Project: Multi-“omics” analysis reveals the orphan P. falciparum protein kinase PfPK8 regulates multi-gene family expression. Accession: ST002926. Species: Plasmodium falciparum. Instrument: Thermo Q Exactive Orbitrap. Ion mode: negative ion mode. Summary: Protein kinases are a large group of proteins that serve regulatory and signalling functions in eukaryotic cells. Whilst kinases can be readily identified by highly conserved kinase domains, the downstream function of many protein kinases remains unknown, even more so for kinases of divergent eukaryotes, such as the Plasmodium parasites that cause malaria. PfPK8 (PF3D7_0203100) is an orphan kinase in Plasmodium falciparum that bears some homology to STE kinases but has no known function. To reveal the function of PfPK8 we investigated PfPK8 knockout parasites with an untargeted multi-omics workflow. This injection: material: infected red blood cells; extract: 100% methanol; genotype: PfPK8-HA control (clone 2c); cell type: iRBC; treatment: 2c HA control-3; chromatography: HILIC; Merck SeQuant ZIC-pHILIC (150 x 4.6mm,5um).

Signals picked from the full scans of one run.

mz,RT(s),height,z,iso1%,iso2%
109.004,18,1.4e6,-,-,-
109.004,63,1.2e6,-,-,-
109.004,118,1.3e6,-,-,-
109.004,160,1.4e6,-,-,-
109.004,197,1.5e6,-,-,-
795.518,217,4.6e6,-,-,-
797.532,217,2.5e6,-,-,-
793.502,217,1.4e6,-,-,-
821.533,217,1.3e6,-,-,-
799.545,218,7.2e5,-,-,-
747.518,220,2.4e7,1,45,12
773.533,220,1.8e7,1,45,-
771.518,220,1.3e7,1,45,-
769.502,220,8.3e6,1,45,-
767.487,220,2.7e6,1,43,-
796.521,220,2.4e6,-,-,-
85.950,220,8.4e5,-,-,-
757.500,220,6.4e5,-,-,-
85.726,220,6.1e5,-,-,-
745.502,221,1.2e7,1,42,-
743.487,221,5.0e6,1,44,-
759.515,221,1.5e6,-,-,-
719.487,221,1.3e6,1,42,26
798.536,221,1.2e6,-,-,-
733.502,221,1.2e6,1,41,17
823.548,221,1.1e6,1,52,28
794.505,221,8.1e5,-,-,-
822.535,221,6.7e5,-,-,-
321.210,223,1.4e6,-,-,-
775.547,224,6.0e6,1,40,11
808.513,224,4.0e6,1,50,-
834.528,224,3.5e6,-,-,-
761.526,224,2.1e6,1,40,-
405.262,224,1.2e6,2,53,-
806.498,224,6.5e5,1,80,-
810.529,225,9.6e6,1,50,23
786.529,225,8.7e6,1,44,-
836.542,225,4.5e6,-,-,-
392.761,225,2.2e6,-,-,-
883.534,225,1.4e6,1,52,-
758.499,225,1.4e6,-,-,-
391.753,225,1.2e6,2,48,-
911.565,225,1.0e6,1,50,-
416.761,225,9.3e5,2,55,-
857.518,225,8.4e5,-,-,-
832.511,225,5.9e5,-,-,-
403.753,226,9.5e5,2,50,-
379.753,226,8.6e5,2,62,-
417.768,226,8.6e5,2,43,-
325.184,226,1.1e7,1,20,4
311.169,226,1.0e7,1,18,-
339.200,226,5.4e6,1,21,5
784.513,226,5.1e6,1,50,-
760.514,226,3.7e6,-,-,-
859.534,226,2.6e6,1,47,-
404.761,226,2.3e6,-,-,-
782.498,226,2.0e6,1,53,-
885.549,226,1.6e6,1,45,-
1011.763,226,6.8e5,1,65,-
861.549,227,4.0e6,-,-,-
297.153,227,2.9e6,1,19,-
837.546,227,1.8e6,-,-,-
265.148,227,1.5e6,-,-,-
833.518,227,1.4e6,-,-,-
756.483,227,5.6e5,-,-,-
393.768,229,2.0e6,2,48,-
393.262,229,1.0e6,-,-,-
673.481,229,9.1e5,-,-,-
887.562,229,6.8e5,1,36,-
788.544,230,7.3e6,1,48,14
863.565,230,5.2e6,1,48,15
835.534,230,4.3e6,-,-,-
862.553,230,2.0e6,-,-,-
329.249,230,1.6e6,-,-,-
838.555,230,9.3e5,-,-,-
311.296,231,1.8e6,1,23,-
224.028,231,1.2e6,-,-,-
248.080,232,7.1e5,-,-,-
283.264,233,5.6e7,1,20,3
305.249,233,1.0e6,1,27,-
255.261,233,7.5e5,-,-,-
511.304,234,2.3e6,1,26,-
329.270,234,7.7e5,1,26,32
303.233,235,1.5e6,1,29,-
269.249,236,3.7e6,1,23,-
509.289,236,1.3e6,1,25,-
283.231,236,1.1e6,1,18,-
267.233,236,6.0e5,-,-,-
283.306,236,5.9e5,-,-,-
255.233,237,7.3e7,1,17,2
281.249,237,3.8e7,1,20,-
279.233,237,5.2e6,1,23,-
483.273,237,1.9e6,1,28,-
299.026,237,6.1e5,1,28,-
297.047,238,1.0e7,-,-,-
223.028,238,7.2e6,-,-,-
277.217,238,1.7e6,-,-,-
109.004,238,1.4e6,-,-,-
253.217,238,1.3e6,-,-,-
445.085,238,1.2e6,1,43,-
